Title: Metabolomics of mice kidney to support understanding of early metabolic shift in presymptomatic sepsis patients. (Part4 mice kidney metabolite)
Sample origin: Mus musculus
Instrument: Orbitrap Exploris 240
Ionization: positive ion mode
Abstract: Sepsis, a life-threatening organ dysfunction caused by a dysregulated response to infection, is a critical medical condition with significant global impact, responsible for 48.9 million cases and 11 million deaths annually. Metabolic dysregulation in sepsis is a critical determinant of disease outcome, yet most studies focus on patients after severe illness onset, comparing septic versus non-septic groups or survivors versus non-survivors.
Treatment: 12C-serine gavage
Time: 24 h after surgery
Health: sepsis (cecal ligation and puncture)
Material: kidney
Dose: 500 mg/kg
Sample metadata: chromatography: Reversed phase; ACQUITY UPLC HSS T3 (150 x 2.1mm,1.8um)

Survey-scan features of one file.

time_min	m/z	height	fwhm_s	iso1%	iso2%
5.91	414.237	5.6e5	6	-	-
5.91	353.180	5.4e5	3	-	-
5.91	407.185	5.1e5	3	-	-
5.91	393.212	4.7e5	3	-	-
5.91	528.788	4.2e5	3	-	-
5.92	253.128	8.9e5	3	-	-
5.92	512.745	6.7e5	3	56	-
5.92	437.251	6.1e5	3	23	-
5.92	564.325	5.1e5	3	68	-
5.92	607.855	4.6e5	3	60	-
5.92	451.259	4.2e5	3	-	-
5.92	300.170	4.1e5	3	-	-
5.92	457.775	4.0e5	3	-	-
5.92	566.294	4.0e5	3	-	-
5.92	536.761	4.0e5	3	-	-
5.92	489.268	3.8e5	3	-	-
5.92	347.192	3.7e5	6	-	-
5.93	439.224	9.5e5	3	-	-
5.93	242.666	8.6e5	3	-	-
5.93	481.744	6.2e5	3	-	-
5.93	350.171	6.2e5	3	-	-
5.93	693.891	5.3e5	3	-	-
5.93	363.766	4.7e5	3	-	-
5.93	85.065	4.7e5	3	-	-
5.93	727.872	4.3e5	3	-	-
5.93	561.304	4.0e5	3	-	-
5.95	584.838	1.8e6	3	70	-
5.95	300.099	1.7e6	3	-	-
5.95	344.211	1.7e6	3	30	-
5.95	466.274	8.1e5	3	54	-
5.95	304.151	7.1e5	3	-	-
5.95	394.744	7.0e5	3	-	-
5.95	476.249	7.0e5	3	-	-
5.95	261.090	6.4e5	3	-	-
5.95	268.184	6.3e5	3	-	-
5.95	345.145	5.2e5	3	-	-
5.95	484.323	5.0e5	3	-	-
5.95	360.213	4.0e5	3	-	-
5.95	584.365	3.9e5	3	60	-
5.95	637.075	3.5e5	3	-	-
5.96	253.152	2.4e6	3	-	-
5.96	755.077	1.1e6	3	132	-
5.96	483.316	9.4e5	3	-	-
5.96	313.122	8.7e5	4	-	-
5.96	557.809	7.5e5	3	51	-
5.96	486.304	7.5e5	3	-	-
5.96	579.326	7.3e5	3	-	-
5.96	566.810	7.2e5	3	-	-
5.96	388.219	7.0e5	3	-	-
5.96	614.807	6.6e5	3	49	-
5.96	566.560	6.0e5	3	94	-
5.96	698.375	4.4e5	3	-	-
5.96	393.225	4.3e5	4	-	-
5.96	446.225	3.8e5	3	-	-
5.97	199.144	2.0e6	3	-	-
5.97	310.174	1.7e6	3	-	-
5.97	373.281	1.6e6	5	20	-
5.97	361.198	1.6e6	3	-	-
5.97	657.320	9.4e5	3	-	-
5.97	419.227	9.1e5	3	48	-
5.97	580.692	9.0e5	3	77	-
5.97	666.362	6.9e5	3	67	-
5.97	503.319	5.8e5	3	-	-
5.97	652.851	5.4e5	3	70	-
5.97	435.570	5.2e5	3	64	-
5.97	601.367	4.4e5	3	-	-
5.97	426.235	4.3e5	4	-	-
5.97	391.730	3.5e5	7	-	-
5.98	351.693	2.3e6	3	34	-
5.98	246.145	1.7e6	3	-	-
5.98	831.421	1.3e6	4	36	10
5.98	702.378	9.8e5	3	32	-
5.98	473.572	8.6e5	3	62	-
5.98	460.276	7.4e5	2	-	-
5.98	425.251	6.8e5	3	-	-
5.98	293.190	6.1e5	5	30	-
5.98	325.139	5.4e5	3	-	-
5.98	853.403	5.3e5	3	45	-
5.98	735.056	4.9e5	3	86	-
5.98	334.161	4.9e5	3	-	-
5.98	482.782	4.1e5	3	-	-
5.98	369.213	3.8e5	3	-	-
5.98	585.373	3.5e5	4	-	-
5.99	643.361	2.4e6	3	69	-
5.99	503.793	1.9e6	3	-	-
5.99	503.543	1.7e6	3	64	-
5.99	429.242	1.7e6	3	64	-
5.99	542.293	1.2e6	3	35	-
5.99	332.218	9.5e5	3	-	-
5.99	451.248	8.7e5	3	-	-
5.99	283.126	8.1e5	3	-	-
5.99	617.705	7.9e5	3	98	-
5.99	678.382	7.4e5	3	90	-
5.99	689.361	7.2e5	3	62	-
5.99	709.856	6.3e5	3	78	-
5.99	333.143	5.9e5	2	-	-
5.99	335.188	5.3e5	3	-	-
5.99	433.302	4.9e5	5	-	-
5.99	444.294	4.7e5	5	-	-
5.99	722.053	4.0e5	3	111	-
